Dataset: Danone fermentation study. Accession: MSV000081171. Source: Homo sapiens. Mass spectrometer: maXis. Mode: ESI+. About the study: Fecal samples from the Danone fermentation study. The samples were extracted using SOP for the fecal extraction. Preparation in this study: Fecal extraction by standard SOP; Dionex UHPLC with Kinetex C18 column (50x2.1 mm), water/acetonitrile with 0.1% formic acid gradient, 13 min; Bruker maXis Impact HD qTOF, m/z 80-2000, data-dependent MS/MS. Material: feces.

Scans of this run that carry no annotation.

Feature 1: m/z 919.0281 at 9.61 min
strong (>30%): 737.7848 679.7192 621.6536 447.4655 302.3231 273.2917 244.2585 233.2631 215.2270 175.1995 157.1815 117.1353 101.1343 99.1180

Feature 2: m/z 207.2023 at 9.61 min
strong (>30%): 207.2031 165.1750 148.1422
medium (5-30%): 166.1570 125.1156 124.1361 83.0928
weak (<5%): 167.1636 107.1022

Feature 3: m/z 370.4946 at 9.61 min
strong (>30%): 201.2387 161.1944 149.1907 147.1718 123.1624 121.1457 109.1437 95.1223
medium (5-30%): 257.3181 175.2123 137.1837 135.1676 119.1295 81.0977

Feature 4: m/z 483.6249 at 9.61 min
strong (>30%): 481.4465 219.2797 201.2592 153.1883 149.1903 139.1634 121.1479 109.1403 95.1229 83.1164
medium (5-30%): 480.6919 178.0882 163.2127 111.1291

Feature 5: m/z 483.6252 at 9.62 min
strong (>30%): 481.7371 481.6516 481.4455 480.7289 465.5580 219.2799 213.2602 163.2090 149.1899 139.1663 135.1677 123.1629 95.1241 83.1160

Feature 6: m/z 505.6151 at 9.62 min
strong (>30%): 505.6176 503.4745
medium (5-30%): 503.5333 399.3997
weak (<5%): 503.9901 503.5872 503.4138 503.3491 502.5810 476.2540 398.7596 190.1685 174.1685 139.1207

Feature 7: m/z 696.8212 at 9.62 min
strong (>30%): 414.4582
medium (5-30%): 696.8198 415.4593 339.3991 321.3781 252.2539 215.2642 201.2411 191.2146 189.2367 135.1672 121.1476
weak (<5%): 241.2843 238.2397

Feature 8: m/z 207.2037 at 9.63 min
strong (>30%): 207.2026 165.1763
medium (5-30%): 166.1627 148.1443 124.1342
weak (<5%): 157.8720 83.0930

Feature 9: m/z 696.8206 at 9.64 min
strong (>30%): 414.4576
medium (5-30%): 696.8231 415.4613 339.3972 321.3778 201.2406 161.1946

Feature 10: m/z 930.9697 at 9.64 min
strong (>30%): 930.9746
medium (5-30%): 929.0032 928.4982 907.9644 853.9065 795.8453 737.7820 679.7156 621.6538 563.5884 447.4618 175.2008 117.1356 87.0767

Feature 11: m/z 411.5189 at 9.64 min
strong (>30%): 241.2880 214.2206 195.1921 175.1742 164.2105 163.1465 161.1580 145.1547 123.1630 109.1087 81.1017
medium (5-30%): 159.1788 109.1419 83.1118

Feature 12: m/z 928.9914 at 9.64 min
strong (>30%): 928.9982 927.0482 907.9675 853.9094 795.8496 737.7837 679.7191 621.6516 563.5923 505.5257 389.4012 117.1345 87.0764
medium (5-30%): 908.4639

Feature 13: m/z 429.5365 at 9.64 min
strong (>30%): 427.4665 165.1532
medium (5-30%): 261.2820 247.2621 233.2362 219.2236 205.1983 201.2047 177.1562 166.1590 164.1423 163.1738 149.1520 136.1393

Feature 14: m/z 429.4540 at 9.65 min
strong (>30%): 429.4547 165.1222
medium (5-30%): 427.3824 205.1587 177.1245 163.1423
weak (<5%): 289.2711 233.2004 219.1774 201.1710 176.1194 164.1167 149.1242 139.1030

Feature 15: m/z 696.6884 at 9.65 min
strong (>30%): 415.3823 414.3792
medium (5-30%): 696.6912 416.3871 339.3378 321.3205 201.2015 163.1398 76.0530
weak (<5%): 340.3324 334.3064 175.1810 161.1660 149.1604

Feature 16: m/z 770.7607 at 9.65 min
strong (>30%): 752.7545 590.6612 572.6432 262.3032
medium (5-30%): 767.7532 753.7488 591.6654 560.6409 328.3820 263.3076 233.2179 175.1655 117.1135 115.0957

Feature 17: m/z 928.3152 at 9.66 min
strong (>30%): 928.3170 907.7996 737.6381 621.5375 563.4880 175.1671 87.0594
medium (5-30%): 926.3362 908.7924 908.2845 795.6964 679.5896 505.4292 389.3250

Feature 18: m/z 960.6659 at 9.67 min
strong (>30%): 960.6682
medium (5-30%): 958.6951 958.1891 957.6801
weak (<5%): 957.1862 931.6448 911.6273 853.6006 792.5950 737.5144 679.4535 389.2561 175.1328 117.0906

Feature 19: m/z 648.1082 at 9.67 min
strong (>30%): 648.1071 337.1042
medium (5-30%): 646.4246 645.4984 338.1081 267.1747
weak (<5%): 646.4625 447.2948 361.2357 175.1312 157.1044 117.0912 99.0802 81.0310

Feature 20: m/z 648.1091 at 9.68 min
strong (>30%): 648.1089 337.1041
medium (5-30%): 646.4568 338.1071 186.1230 117.0896
weak (<5%): 645.7867 645.5081 563.3706 273.1859 247.8282 233.1749 175.1339 99.0792

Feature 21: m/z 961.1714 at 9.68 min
strong (>30%): 961.1711
medium (5-30%): 959.6659 959.1960 958.6967 958.1905
weak (<5%): 957.6985 957.6640 957.1872 853.5886 737.5120 679.4594 621.4181 563.3754 117.0894

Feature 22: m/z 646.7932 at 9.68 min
strong (>30%): 337.1048
medium (5-30%): 643.6329 643.4532 621.4212 563.3740 561.3610 505.3337 363.9204 302.2060 248.1670 247.8255 215.1436 175.1326 117.0914

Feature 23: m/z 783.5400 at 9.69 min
strong (>30%): 783.5392
medium (5-30%): 781.8817 781.5493 781.2203 780.5728 467.3058 447.2997 175.1326 117.0924 87.0442
weak (<5%): 679.4501 409.2733 389.2603 325.2195

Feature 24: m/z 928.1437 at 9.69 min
strong (>30%): 928.1450 908.1195 87.0447
medium (5-30%): 926.1654 925.6668 924.1443 908.6141 907.6126 878.6013 795.5474 679.4506 621.4253 233.1754 117.0919

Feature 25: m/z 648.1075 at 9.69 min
strong (>30%): 648.1096 337.1046
medium (5-30%): 646.4430 338.1067 267.1758 247.8315 117.0897
weak (<5%): 438.2830 306.2052 273.1849 244.1644 215.1455 186.1229 115.0767

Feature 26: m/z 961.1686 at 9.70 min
strong (>30%): 961.1694
medium (5-30%): 959.6577 959.1964 958.6877 958.1937
weak (<5%): 957.6812 853.5829 795.5391 737.5066 679.4526 621.4167 563.3766 505.3409 117.0900

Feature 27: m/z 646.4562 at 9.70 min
strong (>30%): 337.1033
medium (5-30%): 621.4249 505.3362 447.2876 438.2870 389.2467 313.1945 267.1758 247.8309 244.1639 186.1240 175.1344 117.0895 81.0297

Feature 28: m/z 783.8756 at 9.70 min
strong (>30%): 783.8735
medium (5-30%): 782.2172 781.8871 781.5476 273.1851 87.0434
weak (<5%): 781.1974 780.5677 612.4092 563.3716 505.3328 117.0893 99.0793 81.0303

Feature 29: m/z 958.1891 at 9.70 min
strong (>30%): 958.1859
medium (5-30%): 956.2371 955.7232 796.5490 795.5430 738.5109 737.5017 679.4595 621.4127 563.3792 506.3326 505.3284 447.2878 117.0906

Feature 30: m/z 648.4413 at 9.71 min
strong (>30%): 648.4421 337.1041
weak (<5%): 646.4479 621.4155 505.3307 338.1089 305.8719 273.1883 247.8289 244.1646 215.1451 186.1227 117.0899 99.0801

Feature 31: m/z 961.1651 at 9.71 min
strong (>30%): 961.1664
medium (5-30%): 959.6628 959.1870 958.6907 958.1871
weak (<5%): 957.6802 795.5526 738.5000 737.5038 679.4592 563.3718 505.3355 447.2934 175.1324

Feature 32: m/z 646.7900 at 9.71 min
strong (>30%): 337.1039
medium (5-30%): 621.4139 563.3712 447.2959 409.2676 389.2507 380.2417 325.2212 267.1770 248.1652 247.8275 244.1669 233.1747 117.0905

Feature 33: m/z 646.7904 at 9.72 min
strong (>30%): 646.7934 337.1039 267.1776 215.1453 186.1232 117.0910
medium (5-30%): 621.4210 563.3781 505.3345 447.2921 389.2556 273.1829 244.1652 81.0311

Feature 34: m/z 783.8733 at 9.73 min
strong (>30%): 783.8722
medium (5-30%): 782.2243 781.8893 781.5388 781.2055 780.5732 117.0897 99.0796
weak (<5%): 737.4975 554.8748 505.3333 496.3269 409.2729 364.2477

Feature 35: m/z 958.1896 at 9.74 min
strong (>30%): 958.1895
medium (5-30%): 956.2137 955.7124 950.1786 853.5871 796.5466 795.5389 737.4981 679.4643 621.4142 563.3771 505.3349 447.2923 175.1339

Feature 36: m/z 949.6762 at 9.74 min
strong (>30%): 946.6401 946.1472 945.6467 795.5416 679.4615 621.4133 563.3778 302.2060 273.1851 215.1435 175.1307 117.0902 101.0958
medium (5-30%): 737.5065

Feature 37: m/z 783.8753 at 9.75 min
strong (>30%): 783.8733
medium (5-30%): 782.2224 781.8879 781.5473 621.4193 467.3116 87.0436
weak (<5%): 737.5063 679.4621 467.8155 389.2509 117.0899 99.0817 81.0313

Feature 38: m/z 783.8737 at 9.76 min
strong (>30%): 783.8741
medium (5-30%): 782.2210 781.8879 117.0901 87.0430
weak (<5%): 781.5315 776.5551 612.9113 554.8767 554.3726 525.3588 496.3340 467.3113 447.2968

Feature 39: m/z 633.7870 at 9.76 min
strong (>30%): 631.4854 563.3729 505.3354 389.2511 233.1790 215.1474 195.8060 175.1314 137.1057 117.0919 115.0747 108.0862 99.0792 87.0446

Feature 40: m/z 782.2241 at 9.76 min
strong (>30%): 782.2215
medium (5-30%): 780.5687 780.2548 779.5469 779.5175 621.4255 496.3293 447.3018 438.2901 363.9159 325.2196 305.8721 117.0911 87.0435

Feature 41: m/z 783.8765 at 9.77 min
strong (>30%): 783.8747
medium (5-30%): 782.2225 781.8881 737.5060
weak (<5%): 781.5881 776.5645 679.4544 621.4191 525.8563 525.3515 467.3119 438.2845 409.2748 380.2501

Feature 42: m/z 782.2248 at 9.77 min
strong (>30%): 782.2265 780.5705 447.2945 175.1319
medium (5-30%): 737.4988 525.3524 496.8290 496.3321 438.7915 438.2929 409.2715 215.1462 117.0908 87.0431

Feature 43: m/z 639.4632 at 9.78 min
strong (>30%): 637.1833 563.3818 505.3387 467.3094 447.2929 438.2918 380.2455 325.2000 267.1777 247.8311 244.1669 186.1267 117.0921 99.0797

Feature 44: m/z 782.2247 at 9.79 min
strong (>30%): 782.2216 737.5010 117.0913 99.0791 87.0443
medium (5-30%): 780.5710 554.3734 505.3339 496.3272 447.2935 389.2527 313.2017 157.1213 115.0760

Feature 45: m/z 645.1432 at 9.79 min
strong (>30%): 621.4216 563.3809 505.3362 467.3082 447.2920 438.2887 389.2542 305.8738 267.1767 247.8300 186.1262 175.1330 117.0912 99.0800

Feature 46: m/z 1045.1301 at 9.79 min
strong (>30%): 961.6702 961.1707 960.6668
medium (5-30%): 962.6756 962.1763 960.1420 959.6431

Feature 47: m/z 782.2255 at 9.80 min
strong (>30%): 782.2217 737.5074
medium (5-30%): 780.5605 779.5109 679.4578 583.3943 496.8338 496.3262 467.3075 447.2939 438.2874 175.1340 117.0910 81.0316

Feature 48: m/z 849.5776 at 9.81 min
strong (>30%): 849.5780 847.0959
medium (5-30%): 847.5963 846.5880 845.6505 826.5724 680.5324 679.5296 679.4560 678.5234 677.5024 365.1378 99.0815 87.0421

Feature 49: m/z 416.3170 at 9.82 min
strong (>30%): 416.3187
medium (5-30%): 414.2366 360.8179 342.2993 341.2907 323.2841 323.2563 241.1878 215.1752 190.8955 145.0995 117.0694 80.9459 76.0398

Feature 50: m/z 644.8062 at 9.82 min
strong (>30%): 621.4207 563.3715 505.3348 496.3300 467.3073 447.2934 438.2888 409.2676 389.2503 267.1778 247.8310 215.1463 117.0911 81.0306

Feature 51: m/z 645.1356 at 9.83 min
strong (>30%): 642.6294 621.4151 563.3781 505.3356 496.3305 447.2936 438.2881 409.2660 389.2496 267.1771 247.8287 186.1236 117.0913 99.0798

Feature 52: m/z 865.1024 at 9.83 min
strong (>30%): 865.0989
medium (5-30%): 863.5756 863.1162 862.6162 862.2451 862.1301 861.9233 861.5896 861.2562 860.9097 860.5665 785.5533 597.4487 365.1394

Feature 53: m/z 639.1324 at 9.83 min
strong (>30%): 621.4133 505.3363 467.3069 447.2956 438.2902 409.2640 380.2424 337.1046 335.3396 325.2038 286.8569 267.1762 247.8278 117.0921

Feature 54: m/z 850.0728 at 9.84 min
strong (>30%): 850.0781 847.5932 847.0881 679.5189
medium (5-30%): 848.0927 846.9183 846.5903 827.5800 827.0704 826.5710 680.5420 678.5155 677.5142 157.1234

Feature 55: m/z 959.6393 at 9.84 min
strong (>30%): 959.6392 957.6680
medium (5-30%): 957.1589 955.6996 937.1369 853.5858 795.5434 737.5060 679.4599 621.4164 563.3762 447.2970 117.0903 87.0431

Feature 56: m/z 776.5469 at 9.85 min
strong (>30%): 737.4930 679.4575 563.3749 525.3518 505.3299 467.8109 467.3063 447.2950 438.2918 175.1308 117.0908 99.0788 87.0430 81.0311

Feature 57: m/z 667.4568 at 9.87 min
strong (>30%): 667.4557
medium (5-30%): 665.4417 621.4208 366.1435 365.1370 325.2017 215.1447 117.0893
weak (<5%): 664.4730 648.4502 563.3779 247.8300 175.1339 115.0745

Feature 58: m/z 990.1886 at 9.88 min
strong (>30%): 990.1906 988.6711
medium (5-30%): 988.2173 987.7054 987.2007 986.6883 986.1924 961.1689 960.6714 621.4277 337.1037 99.0834
weak (<5%): 988.5565 679.4355

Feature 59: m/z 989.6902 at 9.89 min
strong (>30%): 989.6870
medium (5-30%): 987.7114 987.2133 986.7006 986.2034
weak (<5%): 969.6722 961.1608 853.5992 795.5320 503.3316 338.1133 337.1055 233.1744 101.0977

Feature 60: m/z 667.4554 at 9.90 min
strong (>30%): 667.4574
medium (5-30%): 665.8032 665.1392 325.2110 305.8722 117.0896
weak (<5%): 447.2882 438.2888 365.1351 273.1902 267.1792 215.1449 186.1239 99.0809

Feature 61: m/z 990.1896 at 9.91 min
strong (>30%): 990.1898 988.6818
medium (5-30%): 988.2142 987.7148 987.2095 986.1948
weak (<5%): 986.7055 911.6306 795.5374 737.4969 621.4190 505.3283 447.2891 157.1185

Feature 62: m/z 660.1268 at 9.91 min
strong (>30%): 658.1075 657.7769 657.5027 657.4399 467.3159 447.2921 389.2509 117.0902 99.0807
medium (5-30%): 657.0940 621.4192 409.2663 380.2498 115.0748

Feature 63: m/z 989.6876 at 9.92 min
strong (>30%): 989.6887
medium (5-30%): 987.7114 987.2099
weak (<5%): 986.6931 986.2031 911.6246 795.5435 737.4979 621.4151 563.3821 447.2906 389.2465 101.0971 87.0435

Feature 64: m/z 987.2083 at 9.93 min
strong (>30%): 987.2109 853.5746 795.5471 679.4545 621.4187 563.3784 505.3363 117.0895 87.0448
medium (5-30%): 985.2313 984.7310 796.5381 737.4993 233.1740

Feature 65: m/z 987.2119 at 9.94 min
strong (>30%): 987.2133
medium (5-30%): 969.6617 912.6389 853.5885 795.5251 738.5002 737.5085 680.4598 679.4632 621.4185 563.3804 505.3404 447.2946 117.0895

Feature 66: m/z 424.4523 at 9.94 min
strong (>30%): 424.4537
medium (5-30%): 180.9904
weak (<5%): 422.4441 422.2352 405.1117 340.3639 337.1180 229.2396 227.1732 200.2001 180.1805 90.9756 85.0973 81.0703

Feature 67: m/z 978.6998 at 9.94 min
strong (>30%): 976.1746 975.6678 975.1712 974.6702
medium (5-30%): 976.6702 952.1700 795.5435 737.5072 505.3389 447.2986 302.2121 215.1435 175.1310 117.0901

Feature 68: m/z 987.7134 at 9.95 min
strong (>30%): 987.7128
medium (5-30%): 986.1960 969.6652 911.6275 853.5826 795.5438 737.4962 679.4578 621.4232 563.3810 505.3377 447.2946 233.1766 117.0919

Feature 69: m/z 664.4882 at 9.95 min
strong (>30%): 563.3754 505.3430 467.3081 447.2908 438.2855 409.2656 325.2191 306.2035 267.1777 248.1662 247.8302 215.1447 186.1249 117.0899

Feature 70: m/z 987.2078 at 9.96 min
strong (>30%): 987.2097
medium (5-30%): 985.2303 984.7336 911.6284 853.5877 796.5546 795.5469 737.4996 679.4619 621.4166 563.3833 117.0939 99.0817 87.0427

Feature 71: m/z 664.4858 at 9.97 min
strong (>30%): 621.4138 563.3720 505.3328 496.3286 447.2969 389.2502 380.2450 325.2187 305.8711 247.8280 175.1315 117.0900 99.0797 81.0304

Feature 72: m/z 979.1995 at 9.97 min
strong (>30%): 975.6696 975.1664 974.6660
medium (5-30%): 976.1694 737.5116 505.3401 331.2287 291.2142 273.1853 215.1433 175.1319 117.0896 99.0788 87.0417

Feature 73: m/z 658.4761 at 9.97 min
strong (>30%): 621.4130 505.3371 496.3310 447.2937 438.2870 409.2679 380.2478 305.8719 286.8604 267.1794 247.8300 233.1746 215.1415 117.0906

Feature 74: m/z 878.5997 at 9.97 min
strong (>30%): 878.6004
medium (5-30%): 876.6226 876.1221 875.6799 875.5941 874.6102 874.0983 856.0861 855.5938 365.1368 337.1105
weak (<5%): 826.5726 217.1021 157.1169

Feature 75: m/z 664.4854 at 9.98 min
strong (>30%): 621.4153 505.3378 467.3074 447.2914 389.2540 305.8702 267.1771 247.8290 215.1468 186.1240 175.1344 117.0912 99.0804 81.0306

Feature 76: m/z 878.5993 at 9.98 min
strong (>30%): 878.5959 876.6237
medium (5-30%): 876.1254 875.6272 874.6010 857.0909 856.1023 855.6193 157.1228
weak (<5%): 875.2339 856.6010 814.9446 307.2817 99.0788

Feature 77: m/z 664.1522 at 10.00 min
strong (>30%): 621.4235 563.3785 505.3388 467.3114 447.2923 438.2883 389.2523 305.8720 273.1869 247.8301 186.1250 117.0909 99.0798 81.0305

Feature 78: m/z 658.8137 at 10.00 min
strong (>30%): 621.4164 505.3374 467.3063 447.2923 438.7906 438.2906 409.2677 389.2559 273.1838 247.8325 186.1242 157.1225 117.0905 81.0308

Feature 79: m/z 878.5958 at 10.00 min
strong (>30%): 878.6021 876.6142
medium (5-30%): 876.1176 875.6368 875.1145 874.9183 874.6061 857.0811 855.5969 821.8888 810.6022 337.1098 215.1642 157.1211

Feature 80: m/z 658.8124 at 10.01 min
strong (>30%): 505.3369 496.3346 467.3074 438.2921 409.7696 409.2665 380.2478 273.1849 267.1807 248.1674 186.1247 175.1332 117.0906 81.0308

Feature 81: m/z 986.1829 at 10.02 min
strong (>30%): 986.1933 969.6766 911.6307 853.5841 796.5560 795.5482 737.5018 679.4651 621.4186 563.3776 505.3357 175.1330 117.0900 87.0442

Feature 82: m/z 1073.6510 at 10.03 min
strong (>30%): 990.6956 990.1932 989.6889
medium (5-30%): 1073.6436 991.7017 991.1968 989.1747 988.6616

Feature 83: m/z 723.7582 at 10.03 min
strong (>30%): 668.4578 668.1243 667.7952 667.4592
medium (5-30%): 721.6179 721.5685 721.4834 720.8128 720.6163 720.5160 686.4449 685.4401 668.7812 667.7242

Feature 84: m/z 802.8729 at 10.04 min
strong (>30%): 802.8760 800.8850 800.5558
medium (5-30%): 801.2294 799.5695 799.5022 799.2242 787.2330 784.2069 783.8682 783.5309 296.2056 203.1282 87.0425

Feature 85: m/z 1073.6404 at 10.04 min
strong (>30%): 990.6895 990.1855 989.6869
medium (5-30%): 991.7070 991.1926 989.1645 988.6605

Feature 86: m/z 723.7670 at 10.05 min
strong (>30%): 668.4559 668.1251 667.7905 667.4558
medium (5-30%): 721.6094 721.5117 720.6100 720.4893 720.1239 686.4370 685.4459 672.4428 668.7947 337.1075

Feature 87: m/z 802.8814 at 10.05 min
strong (>30%): 802.8794 801.2321 800.5556
medium (5-30%): 801.0453 800.8951 799.8837 799.6105 799.2275 783.8742 667.7881 429.2753 247.8239 203.1275 87.0438

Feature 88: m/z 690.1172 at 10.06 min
strong (>30%): 687.4673 687.1395 686.8003 686.4724 668.4673 668.1232 667.7917 667.4559
medium (5-30%): 688.4814 688.1180 687.8129 668.8058 667.8447 447.2988

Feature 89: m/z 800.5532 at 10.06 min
strong (>30%): 800.5462 798.9136 798.5874 797.9374 797.5894 796.5758 783.8752 783.5390 668.4302 667.4583 554.3756 157.1264 115.0740 87.0435

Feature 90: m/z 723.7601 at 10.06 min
strong (>30%): 685.4348 668.4572 668.1234 667.7979 667.4563
medium (5-30%): 721.6129 721.5193 721.4386 720.6237 720.5673 668.7892 203.1333 101.0714 87.0460

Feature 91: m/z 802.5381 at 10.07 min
strong (>30%): 802.5472 800.8850 800.5546
medium (5-30%): 799.9263 799.5634 799.4762 799.2288 784.2078 783.5355 667.7913 305.8758 117.0896 87.0440 81.0321
